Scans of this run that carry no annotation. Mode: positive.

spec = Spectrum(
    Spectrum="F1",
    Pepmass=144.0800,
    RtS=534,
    mz=np.array([85.110,88.076,99.098,111.003,127.112]),
    rel_int=np.array([4.2,10.4,31.0,4.7,100.0])
)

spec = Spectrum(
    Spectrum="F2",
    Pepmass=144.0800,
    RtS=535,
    mz=np.array([88.085,99.134,100.129,101.011,102.124,112.038,117.101,126.065,127.124]),
    rel_int=np.array([5.8,30.6,7.0,4.5,5.1,29.3,17.4,19.0,100.0])
)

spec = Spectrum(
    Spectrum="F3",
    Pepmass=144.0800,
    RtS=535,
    mz=np.array([99.109,100.062,112.100,116.137,117.038,126.150,127.078]),
    rel_int=np.array([31.4,5.0,37.2,14.7,13.2,9.3,100.0])
)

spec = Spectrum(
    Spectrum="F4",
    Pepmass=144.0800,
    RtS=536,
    mz=np.array([99.060,116.073,117.109,126.165,127.074]),
    rel_int=np.array([40.9,8.4,7.7,9.9,100.0])
)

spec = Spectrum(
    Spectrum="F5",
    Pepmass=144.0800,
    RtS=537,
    mz=np.array([84.116,99.131,101.122,102.076,112.141,126.117,127.117,128.148]),
    rel_int=np.array([15.3,29.0,5.7,11.2,29.3,15.3,100.0,4.3])
)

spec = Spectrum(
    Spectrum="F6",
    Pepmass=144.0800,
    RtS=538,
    mz=np.array([84.091,85.048,99.080,102.071,109.106,112.130,116.152,117.134,127.057]),
    rel_int=np.array([13.2,6.5,29.9,4.8,6.0,32.2,9.0,11.5,100.0])
)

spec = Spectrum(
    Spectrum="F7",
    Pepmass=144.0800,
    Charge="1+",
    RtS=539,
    mz=np.array([84.113,85.065,99.101,112.101,126.146,127.032]),
    rel_int=np.array([9.5,4.8,34.8,22.9,11.0,100.0])
)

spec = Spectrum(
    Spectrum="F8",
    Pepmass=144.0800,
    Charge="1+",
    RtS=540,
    mz=np.array([84.114,85.049,98.129,99.131,112.082,126.115,127.033]),
    rel_int=np.array([11.4,5.4,11.3,34.4,26.5,9.7,100.0])
)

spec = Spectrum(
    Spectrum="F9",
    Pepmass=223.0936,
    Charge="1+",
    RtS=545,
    mz=np.array([149.167,151.031,163.170,165.144,166.139,167.063,177.099,178.099,179.139,180.140,181.213,187.148,190.057,191.044,193.170,195.102,204.094,205.046,207.100,208.120,209.117]),
    rel_int=np.array([11.1,4.7,20.4,26.3,6.3,9.7,17.6,22.8,20.7,6.5,5.9,7.5,5.5,76.0,4.1,14.7,16.5,100.0,8.1,4.3,4.6])
)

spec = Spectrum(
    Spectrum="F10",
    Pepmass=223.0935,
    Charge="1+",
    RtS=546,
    mz=np.array([149.015,151.125,163.197,165.119,166.188,167.100,177.138,178.112,179.069,180.147,181.121,186.983,190.974,192.170,193.125,195.109,204.216,205.033,205.997,207.070,209.097]),
    rel_int=np.array([21.2,9.8,17.8,34.9,6.5,6.3,21.9,24.0,25.3,5.0,7.5,11.5,84.5,4.8,8.0,14.5,12.1,100.0,4.1,7.3,6.8])
)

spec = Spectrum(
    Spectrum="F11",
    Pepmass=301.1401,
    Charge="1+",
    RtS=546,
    mz=np.array([171.005,201.001,245.113,255.144,256.173,257.127,265.154,269.183,283.181,284.159]),
    rel_int=np.array([10.9,6.6,100.0,15.6,4.9,21.2,4.6,6.0,19.2,4.9])
)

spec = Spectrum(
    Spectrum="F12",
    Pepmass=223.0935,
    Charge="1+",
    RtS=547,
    mz=np.array([149.094,151.096,163.070,165.124,166.191,167.070,176.228,177.103,178.182,179.103,180.169,181.112,187.070,190.148,191.022,193.078,195.179,204.193,205.040,206.236,207.049,209.096]),
    rel_int=np.array([9.2,7.0,14.6,31.0,10.9,13.5,4.4,24.4,18.1,17.1,6.0,9.5,5.8,4.2,94.4,10.4,12.2,14.9,100.0,4.7,7.5,9.5])
)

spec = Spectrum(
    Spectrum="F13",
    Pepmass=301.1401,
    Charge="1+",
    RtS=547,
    mz=np.array([171.011,201.016,241.208,243.185,245.105,255.153,257.214,265.264,269.045,283.203,284.180]),
    rel_int=np.array([11.8,4.8,6.2,5.1,100.0,14.8,26.1,6.2,8.7,19.0,6.8])
)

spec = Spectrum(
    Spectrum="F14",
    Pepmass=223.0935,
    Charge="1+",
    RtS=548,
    mz=np.array([122.859,149.044,151.107,163.114,166.180,167.203,177.133,178.192,179.178,187.186,191.022,192.216,195.112,204.114,205.059,207.101,209.080,223.097]),
    rel_int=np.array([5.5,11.6,4.8,13.7,9.6,6.7,18.2,19.8,11.3,5.6,69.7,4.1,15.6,12.6,100.0,6.3,7.5,5.4])
)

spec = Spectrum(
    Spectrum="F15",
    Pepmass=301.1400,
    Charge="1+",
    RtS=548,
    mz=np.array([171.043,200.949,241.201,245.109,255.145,256.132,257.108,265.195,269.247,283.188,284.148]),
    rel_int=np.array([10.7,4.3,4.1,100.0,11.9,6.6,20.3,4.3,8.3,17.2,7.4])
)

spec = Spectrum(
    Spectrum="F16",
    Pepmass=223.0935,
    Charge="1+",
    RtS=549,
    mz=np.array([135.159,137.157,149.090,151.078,163.102,165.140,166.182,167.091,176.037,177.066,178.141,179.155,180.133,181.108,187.158,190.939,193.100,195.174,204.041,205.047,207.027,209.031]),
    rel_int=np.array([5.1,4.0,12.1,8.3,20.0,39.6,8.1,9.0,4.6,18.1,25.4,19.4,5.5,4.1,5.5,94.3,6.4,10.8,12.2,100.0,4.9,8.6])
)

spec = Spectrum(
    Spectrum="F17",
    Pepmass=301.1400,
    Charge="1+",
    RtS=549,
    mz=np.array([170.948,201.046,245.096,255.130,256.203,257.122,265.102,269.199,283.206,284.174]),
    rel_int=np.array([9.8,6.7,100.0,10.9,6.0,24.8,4.9,9.5,17.4,6.0])
)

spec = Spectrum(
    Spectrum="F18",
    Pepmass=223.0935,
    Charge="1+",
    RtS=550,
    mz=np.array([117.141,149.078,151.009,163.141,167.038,177.166,178.147,179.159,181.154,187.201,190.964,192.246,193.103,195.044,205.139,207.130,209.092]),
    rel_int=np.array([4.2,12.8,9.9,14.6,7.5,19.8,21.5,20.9,6.6,9.4,84.3,4.1,7.4,13.8,100.0,5.8,10.0])
)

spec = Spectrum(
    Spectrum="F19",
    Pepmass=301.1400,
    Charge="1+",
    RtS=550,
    mz=np.array([171.085,200.981,245.115,255.211,256.165,257.114,258.204,265.089,269.172,273.154,283.224,284.200]),
    rel_int=np.array([10.7,6.7,100.0,14.7,7.9,25.4,5.4,4.1,9.8,4.8,20.5,6.3])
)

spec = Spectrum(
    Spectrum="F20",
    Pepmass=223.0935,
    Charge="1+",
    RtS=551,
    mz=np.array([137.111,149.166,151.086,163.127,165.170,167.146,176.183,177.104,178.109,179.090,181.166,190.979,193.104,194.229,195.098,204.203,205.034,209.036]),
    rel_int=np.array([4.1,12.4,6.4,14.1,27.2,7.5,4.1,10.4,17.4,18.4,6.0,77.2,5.9,4.3,13.6,10.5,100.0,6.4])
)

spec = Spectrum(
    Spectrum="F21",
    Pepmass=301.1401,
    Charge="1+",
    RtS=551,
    mz=np.array([171.065,200.975,245.102,255.160,256.188,257.097,269.194,283.166,284.187]),
    rel_int=np.array([10.1,7.2,100.0,12.8,4.9,31.2,8.3,19.2,6.1])
)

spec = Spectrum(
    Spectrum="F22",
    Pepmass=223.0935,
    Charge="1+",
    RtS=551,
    mz=np.array([139.009,149.117,151.078,163.080,165.123,166.112,167.099,177.036,178.116,179.114,180.138,181.127,187.137,190.911,193.052,194.147,195.041,204.090,205.040,206.972,208.808]),
    rel_int=np.array([4.4,14.0,10.9,17.2,23.9,5.4,11.8,22.4,22.0,17.0,5.3,5.2,5.9,88.8,10.1,6.1,10.7,14.1,100.0,6.0,15.2])
)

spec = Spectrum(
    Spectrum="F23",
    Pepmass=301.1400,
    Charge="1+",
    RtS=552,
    mz=np.array([170.999,200.970,229.099,245.154,255.139,256.128,257.109,269.170,283.188]),
    rel_int=np.array([11.6,7.4,4.1,100.0,14.0,6.9,28.3,7.8,19.7])
)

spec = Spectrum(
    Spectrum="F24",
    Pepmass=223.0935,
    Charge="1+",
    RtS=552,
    mz=np.array([149.002,151.059,163.125,165.146,166.126,167.138,176.215,177.132,178.170,179.147,180.172,181.118,190.946,193.166,195.069,205.077,207.072,209.050]),
    rel_int=np.array([12.0,8.0,15.4,25.9,5.6,11.0,4.9,21.2,15.3,12.9,5.5,6.6,87.5,5.0,10.7,100.0,6.2,12.5])
)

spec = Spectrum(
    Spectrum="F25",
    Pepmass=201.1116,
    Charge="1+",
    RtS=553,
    mz=np.array([111.091,129.085,147.150,155.088,169.043,173.093,183.089]),
    rel_int=np.array([28.0,81.2,7.3,5.7,7.6,5.7,100.0])
)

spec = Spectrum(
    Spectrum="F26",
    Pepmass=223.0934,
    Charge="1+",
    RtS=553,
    mz=np.array([149.109,151.070,163.117,164.172,165.154,167.057,176.141,177.107,178.168,179.086,180.116,190.984,193.080,194.084,195.099,204.188,205.047,207.053,209.065,223.093]),
    rel_int=np.array([16.3,8.2,11.0,4.1,29.8,7.7,7.0,20.3,24.0,13.4,6.2,90.0,6.3,4.7,10.8,11.8,100.0,6.0,10.7,8.4])
)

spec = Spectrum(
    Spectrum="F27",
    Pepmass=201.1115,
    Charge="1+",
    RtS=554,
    mz=np.array([101.105,111.109,129.093,147.076,169.074,183.113]),
    rel_int=np.array([4.1,22.7,87.5,6.0,6.4,100.0])
)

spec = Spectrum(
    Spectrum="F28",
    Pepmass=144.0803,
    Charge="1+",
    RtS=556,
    mz=np.array([98.102,99.057,101.078,102.077,112.070,115.087,116.097,117.146,126.011,127.044,128.002]),
    rel_int=np.array([27.8,23.4,8.2,7.3,53.3,4.8,14.1,6.3,15.5,100.0,4.9])
)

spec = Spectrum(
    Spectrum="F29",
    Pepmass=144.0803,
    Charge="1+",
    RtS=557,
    mz=np.array([84.096,85.057,88.065,98.125,99.071,100.066,100.973,102.079,111.136,112.095,113.089,114.949,117.098,126.047,127.068]),
    rel_int=np.array([31.3,7.8,8.6,49.8,32.2,4.3,14.6,9.8,5.2,61.9,6.4,5.0,8.4,20.5,100.0])
)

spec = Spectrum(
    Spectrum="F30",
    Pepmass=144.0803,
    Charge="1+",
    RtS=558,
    mz=np.array([85.089,88.084,99.097,99.917,101.081,112.142,113.095,115.056,116.149,117.148,126.107,127.082]),
    rel_int=np.array([5.1,4.8,31.2,4.4,14.2,54.8,8.2,9.7,14.5,5.3,20.4,100.0])
)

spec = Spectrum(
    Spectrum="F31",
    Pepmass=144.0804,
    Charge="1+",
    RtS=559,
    mz=np.array([84.102,98.114,99.101,100.105,101.025,102.045,103.071,111.104,112.112,113.055,115.076,117.064,126.084,127.065]),
    rel_int=np.array([18.6,37.7,24.0,6.4,15.7,7.5,4.5,4.3,59.8,7.5,9.7,8.0,22.7,100.0])
)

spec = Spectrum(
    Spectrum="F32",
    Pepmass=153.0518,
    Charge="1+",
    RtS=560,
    mz=np.array([95.120,121.063,123.135,125.148,135.098,136.116,138.989]),
    rel_int=np.array([4.2,100.0,5.7,32.4,71.6,4.2,9.2])
)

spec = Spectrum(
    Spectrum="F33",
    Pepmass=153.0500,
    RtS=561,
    mz=np.array([111.103,121.093,123.093,125.149,135.091,139.087]),
    rel_int=np.array([16.8,100.0,4.2,33.2,76.4,8.3])
)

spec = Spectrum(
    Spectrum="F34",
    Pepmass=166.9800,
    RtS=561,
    mz=np.array([105.138,120.120,121.094,127.090,134.946,137.001,139.064,149.059]),
    rel_int=np.array([4.0,7.6,8.3,8.3,100.0,5.2,12.7,22.3])
)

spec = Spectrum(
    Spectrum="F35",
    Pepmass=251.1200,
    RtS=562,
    mz=np.array([191.049,205.031,207.153,209.088,219.040,223.038,233.130]),
    rel_int=np.array([5.9,14.3,5.8,4.2,16.8,100.0,12.1])
)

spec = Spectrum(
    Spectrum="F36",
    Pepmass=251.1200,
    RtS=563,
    mz=np.array([190.971,205.008,206.983,218.972,223.007,233.024]),
    rel_int=np.array([5.6,12.7,7.3,17.8,100.0,12.5])
)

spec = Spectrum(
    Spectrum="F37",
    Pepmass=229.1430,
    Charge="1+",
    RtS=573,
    mz=np.array([111.114,129.102,147.089,181.164,193.211,197.016,211.131]),
    rel_int=np.array([6.1,39.0,52.0,11.1,12.6,6.1,100.0])
)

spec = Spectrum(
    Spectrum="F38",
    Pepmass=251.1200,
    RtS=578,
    mz=np.array([191.044,205.099,207.031,219.064,223.025,233.159]),
    rel_int=np.array([6.2,6.0,5.5,16.0,100.0,11.3])
)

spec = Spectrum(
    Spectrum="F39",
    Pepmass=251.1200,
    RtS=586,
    mz=np.array([190.958,204.976,207.001,219.019,223.019,233.171]),
    rel_int=np.array([4.4,5.1,4.9,15.8,100.0,10.2])
)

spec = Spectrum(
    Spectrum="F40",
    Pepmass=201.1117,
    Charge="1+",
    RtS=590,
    mz=np.array([111.093,129.096,147.049,155.093,169.030,171.009,173.152,183.097]),
    rel_int=np.array([24.2,92.9,6.6,4.2,11.4,4.1,6.2,100.0])
)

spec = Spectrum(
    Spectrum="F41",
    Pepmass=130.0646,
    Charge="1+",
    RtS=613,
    mz=np.array([74.099,86.078,86.985,97.054,99.099,102.074,103.138,113.128]),
    rel_int=np.array([100.0,33.9,46.7,10.1,16.4,88.8,25.8,25.7])
)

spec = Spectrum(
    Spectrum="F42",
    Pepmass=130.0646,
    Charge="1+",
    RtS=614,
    mz=np.array([84.068,85.076,86.080,86.979,99.121,102.093,112.078,113.145]),
    rel_int=np.array([100.0,10.7,9.5,30.4,9.1,28.0,18.3,16.1])
)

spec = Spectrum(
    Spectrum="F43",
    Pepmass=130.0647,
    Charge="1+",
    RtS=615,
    mz=np.array([74.057,84.115,85.030,86.038,87.082,88.103,102.067,112.147]),
    rel_int=np.array([23.9,100.0,5.0,12.4,15.7,6.5,25.5,22.1])
)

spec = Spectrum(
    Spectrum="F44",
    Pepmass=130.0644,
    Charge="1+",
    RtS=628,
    mz=np.array([74.066,84.092,85.078,86.098,87.104,99.107,102.127,112.057]),
    rel_int=np.array([18.4,100.0,5.4,11.3,13.5,6.4,33.2,15.6])
)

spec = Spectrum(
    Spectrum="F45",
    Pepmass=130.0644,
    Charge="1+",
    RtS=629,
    mz=np.array([84.099,87.117,88.125,98.134,99.124,102.100,112.110]),
    rel_int=np.array([100.0,10.3,8.3,7.9,7.4,31.8,18.5])
)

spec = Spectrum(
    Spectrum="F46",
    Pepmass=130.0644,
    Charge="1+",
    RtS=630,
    mz=np.array([84.033,86.061,87.054,99.079,102.139,112.093,113.071]),
    rel_int=np.array([100.0,19.1,18.1,10.5,55.4,16.6,11.0])
)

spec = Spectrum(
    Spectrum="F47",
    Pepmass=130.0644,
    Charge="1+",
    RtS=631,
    mz=np.array([85.047,86.059,97.069,100.072]),
    rel_int=np.array([20.8,100.0,14.1,15.3])
)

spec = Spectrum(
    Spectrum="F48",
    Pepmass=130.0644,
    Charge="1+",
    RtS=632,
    mz=np.array([84.074,85.030,87.055,98.059,99.033,102.134,112.131,113.098]),
    rel_int=np.array([100.0,7.3,18.5,5.6,4.9,33.1,13.0,13.5])
)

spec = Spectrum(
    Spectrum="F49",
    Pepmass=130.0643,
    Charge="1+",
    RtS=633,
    mz=np.array([74.105,86.102,87.103,99.128,103.084]),
    rel_int=np.array([35.4,52.2,100.0,8.5,4.2])
)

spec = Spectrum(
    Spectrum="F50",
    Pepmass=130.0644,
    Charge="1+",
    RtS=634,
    mz=np.array([70.046,74.042,84.051,86.031,86.973,98.128,99.045,101.033,102.946,109.051,112.100,113.144]),
    rel_int=np.array([4.7,20.0,100.0,12.1,20.3,11.8,8.5,7.0,6.8,4.1,14.1,16.5])
)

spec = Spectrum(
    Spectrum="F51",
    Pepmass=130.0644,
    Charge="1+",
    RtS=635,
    mz=np.array([84.046,85.075,86.071,87.058,98.067,102.090,112.116,113.046]),
    rel_int=np.array([100.0,10.6,5.1,19.2,13.3,23.4,18.3,15.9])
)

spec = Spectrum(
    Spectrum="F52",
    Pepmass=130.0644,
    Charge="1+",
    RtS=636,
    mz=np.array([70.089,72.082,85.072,86.103,87.073,99.083,100.060,112.082,113.149]),
    rel_int=np.array([12.9,4.1,60.5,33.1,100.0,14.3,19.1,94.5,55.4])
)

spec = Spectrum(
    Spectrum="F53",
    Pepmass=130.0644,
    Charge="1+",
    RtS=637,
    mz=np.array([84.092,86.110,87.085,98.115,99.062,102.079,112.134]),
    rel_int=np.array([100.0,14.3,14.2,11.6,7.0,42.4,16.8])
)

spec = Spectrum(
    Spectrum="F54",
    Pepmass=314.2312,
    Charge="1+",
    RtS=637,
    mz=np.array([135.163,153.138,255.232]),
    rel_int=np.array([11.3,19.2,100.0])
)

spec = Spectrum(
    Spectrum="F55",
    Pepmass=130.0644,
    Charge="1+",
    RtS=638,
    mz=np.array([74.068,84.060,85.089,86.122,87.068,98.137,99.121]),
    rel_int=np.array([9.5,100.0,8.7,20.5,13.3,11.3,8.7])
)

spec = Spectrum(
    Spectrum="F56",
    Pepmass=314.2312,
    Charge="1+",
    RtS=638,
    mz=np.array([135.145,153.109,255.167]),
    rel_int=np.array([14.4,21.0,100.0])
)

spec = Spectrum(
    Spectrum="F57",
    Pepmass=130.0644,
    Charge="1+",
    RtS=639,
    mz=np.array([74.036,84.078,85.057,86.074,87.111,88.113,99.099,102.084,103.073,112.149,113.130]),
    rel_int=np.array([10.8,100.0,7.5,13.9,19.5,20.3,7.5,45.2,5.4,19.1,5.5])
)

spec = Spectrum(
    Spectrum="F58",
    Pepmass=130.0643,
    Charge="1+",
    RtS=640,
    mz=np.array([74.050,83.070,86.115,87.060,100.129,101.120,103.107,105.137,110.092,112.137]),
    rel_int=np.array([68.9,9.1,27.2,100.0,6.8,20.1,37.8,7.8,14.0,54.9])
)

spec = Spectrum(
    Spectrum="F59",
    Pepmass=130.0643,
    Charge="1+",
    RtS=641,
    mz=np.array([68.089,71.074,74.051,77.112,86.075,87.083,88.120,89.000,91.004,97.121,100.083,101.028,103.069,112.084,113.079]),
    rel_int=np.array([4.4,4.3,33.3,4.2,73.0,100.0,62.1,10.0,5.6,4.4,11.5,6.5,10.3,98.6,83.1])
)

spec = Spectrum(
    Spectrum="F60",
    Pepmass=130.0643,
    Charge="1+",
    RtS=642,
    mz=np.array([74.105,84.088,86.083,87.080,88.117,98.096]),
    rel_int=np.array([9.9,100.0,7.7,21.4,16.8,6.2])
)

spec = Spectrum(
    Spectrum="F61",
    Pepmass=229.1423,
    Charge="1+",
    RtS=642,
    mz=np.array([129.103,141.183,147.102,187.214,193.148,197.193,198.801,201.148,211.164]),
    rel_int=np.array([34.8,4.2,46.3,6.4,11.5,6.5,4.2,5.9,100.0])
)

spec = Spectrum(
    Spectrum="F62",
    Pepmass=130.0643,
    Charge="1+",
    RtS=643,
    mz=np.array([84.040,87.100,98.131,99.028,103.086,112.126]),
    rel_int=np.array([100.0,28.8,5.8,5.7,4.1,15.6])
)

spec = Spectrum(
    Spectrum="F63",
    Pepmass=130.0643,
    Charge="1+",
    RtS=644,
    mz=np.array([70.081,74.083,84.091,85.111,86.027,87.022,99.060,100.090,100.955]),
    rel_int=np.array([6.0,12.6,100.0,8.9,8.6,29.2,8.1,4.1,7.4])
)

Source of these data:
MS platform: LTQ Orbitrap Velos (Thermo Scientific)
Run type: pooled QC
Data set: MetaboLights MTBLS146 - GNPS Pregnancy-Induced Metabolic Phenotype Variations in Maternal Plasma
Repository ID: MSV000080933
